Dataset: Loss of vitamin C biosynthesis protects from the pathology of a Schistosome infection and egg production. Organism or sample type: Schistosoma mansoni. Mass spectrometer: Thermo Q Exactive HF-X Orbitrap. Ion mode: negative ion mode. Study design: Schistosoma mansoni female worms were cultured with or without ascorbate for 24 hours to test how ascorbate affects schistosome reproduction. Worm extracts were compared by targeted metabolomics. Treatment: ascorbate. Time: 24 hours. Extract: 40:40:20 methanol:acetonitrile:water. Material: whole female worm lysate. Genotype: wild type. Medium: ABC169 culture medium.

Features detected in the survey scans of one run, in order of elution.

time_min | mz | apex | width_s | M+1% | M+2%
8.14 | 328.115 | 1.4e5 | 5 | - | -
8.16 | 243.099 | 3.6e5 | 10 | - | -
8.16 | 114.033 | 1.6e5 | 34 | - | -
8.16 | 480.183 | 1.4e5 | 6 | - | -
8.16 | 648.193 | 1.3e5 | 7 | - | -
8.16 | 423.030 | 1.2e5 | 9 | - | -
8.18 | 110.985 | 2.1e6 | 11 | - | -
8.18 | 377.086 | 1.2e6 | 10 | 13 | 32
8.18 | 344.033 | 8.7e5 | 10 | - | -
8.18 | 453.101 | 8.3e5 | 8 | 12 | -
8.18 | 254.078 | 3.2e5 | 10 | - | -
8.18 | 403.556 | 3.1e5 | 13 | - | -
8.18 | 367.990 | 2.8e5 | 8 | - | -
8.18 | 228.099 | 2.6e5 | 8 | - | -
8.18 | 404.113 | 1.6e5 | 8 | - | -
8.18 | 369.987 | 1.3e5 | 10 | - | -
8.18 | 657.124 | 1.3e5 | 7 | - | -
8.18 | 158.061 | 1.1e5 | 20 | - | -
8.18 | 160.007 | 1.0e5 | 8 | - | -
8.18 | 339.200 | 9.3e4 | 25 | - | -
8.18 | 371.986 | 9.2e4 | 5 | - | -
8.20 | 272.089 | 2.1e6 | 10 | 12 | -
8.20 | 328.059 | 1.9e6 | 11 | 13 | 5
8.20 | 257.078 | 1.8e6 | 9 | - | -
8.20 | 474.146 | 3.4e5 | 13 | - | -
8.20 | 307.075 | 3.4e5 | 10 | - | -
8.20 | 211.001 | 2.7e5 | 16 | - | -
8.20 | 635.142 | 2.1e5 | 8 | - | -
8.20 | 269.249 | 2.0e5 | 64 | - | -
8.20 | 216.135 | 2.0e5 | 11 | - | -
8.20 | 246.146 | 1.5e5 | 18 | - | -
8.20 | 526.118 | 1.5e5 | 11 | - | -
8.20 | 303.084 | 1.5e5 | 9 | - | -
8.20 | 76.520 | 1.4e5 | 9 | - | -
8.20 | 172.062 | 9.6e4 | 5 | - | -
8.21 | 304.115 | 7.3e5 | 9 | - | -
8.21 | 437.097 | 4.5e5 | 5 | - | -
8.21 | 288.066 | 3.5e5 | 9 | - | -
8.21 | 232.925 | 3.2e5 | 6 | - | -
8.21 | 228.049 | 2.5e5 | 9 | - | -
8.21 | 497.093 | 2.0e5 | 7 | - | -
8.21 | 207.051 | 1.7e5 | 14 | - | -
8.21 | 210.088 | 1.7e5 | 13 | - | -
8.21 | 402.065 | 1.5e5 | 8 | - | -
8.21 | 670.174 | 1.5e5 | 7 | - | -
8.21 | 301.966 | 1.4e5 | 13 | - | -
8.21 | 513.067 | 1.4e5 | 8 | - | -
8.21 | 219.070 | 1.1e5 | 6 | - | -
8.21 | 100.004 | 9.7e4 | 15 | - | -
8.23 | 488.162 | 2.1e6 | 8 | 21 | -
8.23 | 168.028 | 1.6e6 | 9 | - | -
8.23 | 315.081 | 1.0e6 | 7 | - | -
8.23 | 331.055 | 3.3e5 | 7 | - | -
8.23 | 139.007 | 2.1e5 | 33 | - | -
8.23 | 265.019 | 1.8e5 | 9 | - | -
8.23 | 143.046 | 1.6e5 | 7 | - | -
8.23 | 519.076 | 1.2e5 | 6 | - | -
8.23 | 244.023 | 1.2e5 | 7 | - | -
8.23 | 344.094 | 1.1e5 | 7 | - | -
8.23 | 248.973 | 1.1e5 | 48 | - | -
8.23 | 112.052 | 1.0e5 | 13 | - | -
8.23 | 152.002 | 9.9e4 | 6 | - | -
8.25 | 247.094 | 1.4e6 | 7 | 8 | -
8.25 | 343.098 | 4.8e5 | 10 | - | -
8.25 | 337.063 | 3.6e5 | 6 | - | -
8.25 | 337.078 | 3.1e5 | 8 | - | -
8.25 | 184.002 | 2.9e5 | 9 | - | -
8.25 | 353.037 | 2.6e5 | 6 | - | -
8.25 | 375.019 | 1.7e5 | 6 | - | -
8.25 | 404.105 | 1.4e5 | 8 | - | -
8.25 | 634.153 | 1.2e5 | 9 | - | -
8.25 | 204.005 | 1.1e5 | 6 | - | -
8.25 | 535.049 | 1.0e5 | 7 | - | -
8.27 | 343.091 | 1.5e5 | 9 | - | -
8.27 | 89.040 | 1.2e5 | 16 | - | -
8.27 | 320.011 | 1.0e5 | 6 | - | -
8.27 | 158.970 | 9.8e4 | 22 | - | -
8.29 | 101.061 | 2.1e6 | 10 | - | -
8.29 | 301.065 | 3.1e5 | 9 | - | -
8.29 | 250.031 | 2.0e5 | 7 | - | -
8.29 | 266.005 | 1.3e5 | 10 | - | -
8.29 | 161.049 | 1.3e5 | 16 | - | -
8.29 | 72.009 | 9.9e4 | 13 | - | -
8.31 | 94.995 | 1.0e5 | 9 | - | -
8.31 | 255.225 | 9.3e4 | 15 | - | -
8.33 | 230.013 | 2.4e6 | 10 | 10 | 5
8.33 | 157.051 | 1.7e5 | 39 | - | -
8.33 | 119.059 | 1.7e5 | 40 | - | -
8.33 | 295.094 | 1.2e5 | 13 | - | -
8.33 | 170.833 | 1.1e5 | 11 | - | -
8.35 | 216.051 | 4.5e5 | 22 | - | -
8.35 | 103.040 | 9.3e4 | 14 | - | -
8.37 | 287.050 | 4.7e5 | 7 | - | -
8.37 | 154.012 | 3.9e5 | 8 | - | -
8.37 | 236.015 | 1.8e5 | 10 | - | -
8.37 | 305.996 | 1.2e5 | 8 | - | -
8.37 | 133.027 | 1.1e5 | 6 | - | -
8.37 | 214.033 | 1.0e5 | 8 | - | -
8.37 | 169.986 | 1.0e5 | 6 | - | -
8.39 | 89.044 | 2.8e5 | 23 | - | -
8.39 | 251.989 | 1.3e5 | 13 | - | -
8.39 | 258.921 | 1.3e5 | 15 | - | -
8.41 | 428.027 | 1.4e6 | 9 | 15 | -
8.41 | 487.100 | 7.2e5 | 9 | 18 | -
8.41 | 547.121 | 4.1e5 | 10 | - | -
8.41 | 326.111 | 1.8e5 | 19 | - | -
8.41 | 198.954 | 1.1e5 | 22 | - | -
8.41 | 356.104 | 9.6e4 | 15 | - | -
8.41 | 416.027 | 9.2e4 | 5 | - | -
8.42 | 74.025 | 7.0e5 | 5 | - | -
8.42 | 194.906 | 2.3e5 | 13 | - | -
8.42 | 170.997 | 2.0e5 | 26 | - | -
8.42 | 429.058 | 1.8e5 | 8 | - | -
8.42 | 202.036 | 1.6e5 | 16 | - | -
8.42 | 248.024 | 1.6e5 | 15 | - | -
8.42 | 499.204 | 1.4e5 | 9 | - | -
8.42 | 175.047 | 1.0e5 | 14 | - | -
8.44 | 136.040 | 1.6e6 | 38 | - | -
8.44 | 208.935 | 7.4e5 | 11 | - | -
8.44 | 210.932 | 2.8e5 | 11 | - | -
8.44 | 472.158 | 1.6e5 | 11 | - | -
8.44 | 170.046 | 1.1e5 | 22 | - | -
8.44 | 181.009 | 1.0e5 | 17 | - | -
8.44 | 89.040 | 1.0e5 | 11 | - | -
8.46 | 101.061 | 2.4e6 | 18 | - | -
8.46 | 215.033 | 1.9e6 | 3 | - | -
8.48 | 218.067 | 1.7e6 | 8 | 9 | -
8.48 | 217.030 | 1.4e6 | 3 | - | -
8.48 | 185.057 | 4.9e5 | 10 | - | -
8.48 | 132.032 | 2.6e5 | 21 | - | -
8.48 | 260.999 | 2.6e5 | 9 | - | -
8.48 | 383.120 | 1.6e5 | 22 | - | -
8.48 | 276.973 | 1.1e5 | 9 | - | -
8.48 | 326.049 | 1.0e5 | 6 | - | -
8.50 | 239.017 | 2.6e6 | 10 | 5 | 8
8.50 | 329.031 | 1.1e6 | 10 | 12 | -
8.50 | 203.067 | 1.1e6 | 23 | 9 | -
8.50 | 164.011 | 4.7e5 | 10 | - | -
8.50 | 273.157 | 1.6e5 | 13 | - | -
8.50 | 351.012 | 1.3e5 | 9 | - | -
8.50 | 450.173 | 1.2e5 | 9 | - | -
8.50 | 213.088 | 1.2e5 | 7 | - | -
8.50 | 269.089 | 9.3e4 | 18 | - | -
8.52 | 174.041 | 6.5e5 | 10 | - | -
8.52 | 165.011 | 2.2e5 | 18 | - | -
8.52 | 357.104 | 2.0e5 | 14 | - | -
8.52 | 265.083 | 1.8e5 | 22 | - | -
8.52 | 173.045 | 1.4e5 | 23 | - | -
8.52 | 79.957 | 1.4e5 | 17 | - | -
8.52 | 760.263 | 9.5e4 | 9 | - | -
8.54 | 232.130 | 4.0e5 | 17 | - | -
8.54 | 237.091 | 3.6e5 | 6 | - | -
8.54 | 266.940 | 3.4e5 | 8 | - | -
8.54 | 129.092 | 1.8e5 | 16 | - | -
8.54 | 283.105 | 1.5e5 | 9 | - | -
8.54 | 173.093 | 1.5e5 | 8 | - | -
8.54 | 100.986 | 1.2e5 | 42 | - | -
8.54 | 208.962 | 1.1e5 | 7 | - | -
8.54 | 139.004 | 1.1e5 | 8 | - | -
8.54 | 157.006 | 1.1e5 | 9 | - | -
8.54 | 178.051 | 1.0e5 | 9 | - | -
8.56 | 247.094 | 2.0e6 | 9 | 12 | -
8.56 | 188.963 | 9.6e5 | 8 | - | -
8.56 | 361.007 | 8.3e5 | 16 | - | -
8.56 | 360.011 | 2.5e5 | 16 | - | -
8.56 | 188.056 | 1.7e5 | 8 | - | -
8.56 | 103.022 | 1.1e5 | 8 | - | -
8.56 | 161.083 | 1.0e5 | 8 | - | -
8.58 | 291.049 | 2.4e6 | 7 | 6 | -
8.58 | 179.101 | 1.6e6 | 9 | 6 | -
8.58 | 152.047 | 1.4e6 | 21 | - | -
8.58 | 179.059 | 1.1e6 | 10 | - | -
8.58 | 179.013 | 1.0e6 | 6 | 14 | -
8.58 | 134.036 | 1.0e6 | 24 | - | -
8.58 | 239.145 | 8.8e5 | 10 | - | -
8.58 | 179.050 | 8.4e5 | 6 | - | -
8.58 | 179.064 | 3.9e5 | 10 | - | -
8.58 | 192.988 | 3.0e5 | 9 | - | -
8.58 | 334.126 | 2.4e5 | 8 | - | -
8.58 | 99.045 | 2.3e5 | 8 | - | -
8.58 | 284.029 | 2.3e5 | 11 | - | -
8.58 | 239.089 | 2.3e5 | 7 | - | -
8.58 | 554.158 | 1.9e5 | 9 | - | -
8.58 | 239.067 | 1.8e5 | 15 | - | -
8.58 | 385.089 | 1.7e5 | 10 | - | -
8.58 | 470.143 | 1.4e5 | 9 | - | -
8.58 | 151.043 | 1.2e5 | 7 | - | -
8.58 | 224.166 | 1.1e5 | 30 | - | -
8.58 | 270.003 | 1.1e5 | 9 | - | -
8.60 | 154.062 | 2.8e6 | 15 | 5 | -
8.60 | 191.020 | 7.6e5 | 46 | - | -
8.60 | 555.154 | 3.6e5 | 8 | - | -
8.60 | 225.425 | 3.0e5 | 19 | - | -
8.60 | 145.051 | 2.8e5 | 18 | - | -
8.60 | 311.169 | 2.2e5 | 37 | - | -
8.60 | 138.020 | 1.9e5 | 17 | - | -
8.60 | 308.099 | 1.9e5 | 11 | - | -
8.60 | 282.157 | 1.6e5 | 8 | - | -
8.60 | 320.110 | 1.5e5 | 9 | - | -
8.60 | 222.062 | 1.4e5 | 11 | - | -
